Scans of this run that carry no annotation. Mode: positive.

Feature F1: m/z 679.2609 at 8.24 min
strong (>30%): 337.109 365.141
medium (5-30%): 338.112 366.146
weak (<5%): 184.078 367.148 676.459 677.470

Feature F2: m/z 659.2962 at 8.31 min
strong (>30%): 659.296
medium (5-30%): 657.463
weak (<5%): 133.090 391.165 527.191 581.261 582.249 583.255 639.322 640.317 656.421 656.460 657.373

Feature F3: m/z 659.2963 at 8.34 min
strong (>30%): 659.295
medium (5-30%): 657.463
weak (<5%): 163.114 337.111 391.171 427.366 496.443 503.328 526.182 527.183 582.257 583.251 639.328 652.441 656.454

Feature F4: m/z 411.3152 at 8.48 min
strong (>30%): 411.312
medium (5-30%): 173.097 191.110 409.328
weak (<5%): 95.088 107.086 121.101 123.120 133.105 185.135

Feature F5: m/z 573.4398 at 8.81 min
strong (>30%): 573.439
medium (5-30%): 337.109 571.425
weak (<5%): 109.101 217.106 247.173 257.031 261.112 261.145 365.139 397.352 411.364 539.449 570.440

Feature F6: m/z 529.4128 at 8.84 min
strong (>30%): 529.412
medium (5-30%): 527.397
weak (<5%): 109.102 145.099 154.086 175.148 189.168 253.147 389.325 510.418 526.428

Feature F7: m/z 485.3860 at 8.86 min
strong (>30%): 485.385
medium (5-30%): 466.392 483.344
weak (<5%): 81.071 125.062 350.302 368.324 384.750 467.408 483.403

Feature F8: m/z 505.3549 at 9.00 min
strong (>30%): 505.355
medium (5-30%): 503.340 503.372
weak (<5%): 199.133 411.366 502.369 503.415

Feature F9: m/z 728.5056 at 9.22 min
strong (>30%): 728.504
medium (5-30%): 725.510 725.840 726.172 726.507
weak (<5%): 117.092 175.134 186.125 233.176 313.198 389.254 447.294 505.337 563.383 622.429 679.468 724.974 726.839

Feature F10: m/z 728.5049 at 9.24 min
strong (>30%): 728.504
medium (5-30%): 725.508 725.839 726.177 726.508
weak (<5%): 117.092 157.104 175.135 186.126 337.107 389.253 447.300 505.339 563.377 621.428 679.468 724.974 726.840

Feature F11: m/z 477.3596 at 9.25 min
strong (>30%): 477.359
weak (<5%): 337.111 475.304 475.377

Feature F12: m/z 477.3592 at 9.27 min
strong (>30%): 477.359
weak (<5%): 262.258 475.347 475.379

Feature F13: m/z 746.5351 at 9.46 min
strong (>30%): 115.076 117.092 157.104 157.122 175.135 233.175 389.254 447.297 505.339 563.380 621.422 679.464 737.510
medium (5-30%): 184.073 186.125 331.215 506.345 743.510

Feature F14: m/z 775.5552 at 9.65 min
strong (>30%): 115.077 117.092 157.124 175.134 186.126 233.178 331.216 389.254 447.295 505.339 563.385 621.423 679.461 737.503
medium (5-30%): 99.082 157.105 184.073 506.341

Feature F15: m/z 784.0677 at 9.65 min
strong (>30%): 117.092 157.122 175.133 184.075 186.125 233.177 389.252 447.295 505.338 563.380 621.420 679.467
medium (5-30%): 99.081 115.076 157.106 313.200 506.340 737.505

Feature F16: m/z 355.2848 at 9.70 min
strong (>30%): 355.285
weak (<5%): 145.102 174.994

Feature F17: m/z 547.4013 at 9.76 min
strong (>30%): 547.399
medium (5-30%): 545.385
weak (<5%): 199.172 261.148 265.142 277.218 337.108 531.401 544.406

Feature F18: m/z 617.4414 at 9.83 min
strong (>30%): 477.992 540.008 558.021 617.442
medium (5-30%): 331.954 333.170 351.961 393.973 413.977 415.974 455.990 457.987 475.995 615.426
weak (<5%): 290.928 331.152 333.954 353.953

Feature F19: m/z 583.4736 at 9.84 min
strong (>30%): 423.364
medium (5-30%): 147.120 301.144 395.371 397.353 424.367 425.374 558.023 581.409 581.458
weak (<5%): 81.068 119.085 133.104 135.120 149.131 327.273 411.366 580.440

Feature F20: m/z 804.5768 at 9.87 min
strong (>30%): 117.091 175.135 389.254 447.298 505.339 563.377 679.464 737.509 802.892
medium (5-30%): 99.081 115.076 157.103 157.123 186.126 233.176 331.211 621.419 795.543

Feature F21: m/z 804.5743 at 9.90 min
strong (>30%): 115.076 117.091 175.135 389.255 447.293 505.337 563.379 621.423 679.460 737.510 802.895
medium (5-30%): 157.106 157.123 186.125 233.175 795.551 801.041 801.550

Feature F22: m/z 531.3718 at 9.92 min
strong (>30%): 531.372
weak (<5%): 141.129 151.039 205.087 231.102 301.296 336.801 375.282 424.802 529.372

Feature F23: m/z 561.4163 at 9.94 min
strong (>30%): 561.415
weak (<5%): 219.101 249.113 260.240 275.127 277.140 282.283 310.312 558.426 559.404 559.477

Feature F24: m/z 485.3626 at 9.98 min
strong (>30%): 201.089 485.363
medium (5-30%): 202.092 284.297 483.317

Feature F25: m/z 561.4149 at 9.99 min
strong (>30%): 561.415
weak (<5%): 261.148 275.126 276.130 559.402

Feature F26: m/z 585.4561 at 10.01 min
strong (>30%): 411.365 412.369
medium (5-30%): 301.141 413.373 558.019 583.453
weak (<5%): 153.089 227.206 303.156 317.171 397.346

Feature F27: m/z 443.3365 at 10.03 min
strong (>30%): 443.336
medium (5-30%): 333.106 389.170
weak (<5%): 109.102 133.103 179.069 255.207 315.096 367.337 440.514 441.310

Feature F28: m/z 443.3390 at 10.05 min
strong (>30%): 443.336
medium (5-30%): 179.069 259.035 333.107
weak (<5%): 97.103 99.047 135.118 163.150 173.134 315.099 389.170 441.320 441.370

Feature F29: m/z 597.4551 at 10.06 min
strong (>30%): 411.365 412.366
medium (5-30%): 315.159 317.174 319.227 423.364 595.484
weak (<5%): 81.070 151.114 163.150 167.108 195.105 277.183 318.175 413.379 424.361 594.420 594.491

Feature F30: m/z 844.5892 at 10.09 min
strong (>30%): 844.588
medium (5-30%): 186.125 389.254 447.296 563.377 621.423 679.458
weak (<5%): 99.081 117.090 157.102 175.135 233.176 505.342 564.391 622.425 737.510 738.509 795.550

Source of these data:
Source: Homo sapiens
MS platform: maXis
Preparation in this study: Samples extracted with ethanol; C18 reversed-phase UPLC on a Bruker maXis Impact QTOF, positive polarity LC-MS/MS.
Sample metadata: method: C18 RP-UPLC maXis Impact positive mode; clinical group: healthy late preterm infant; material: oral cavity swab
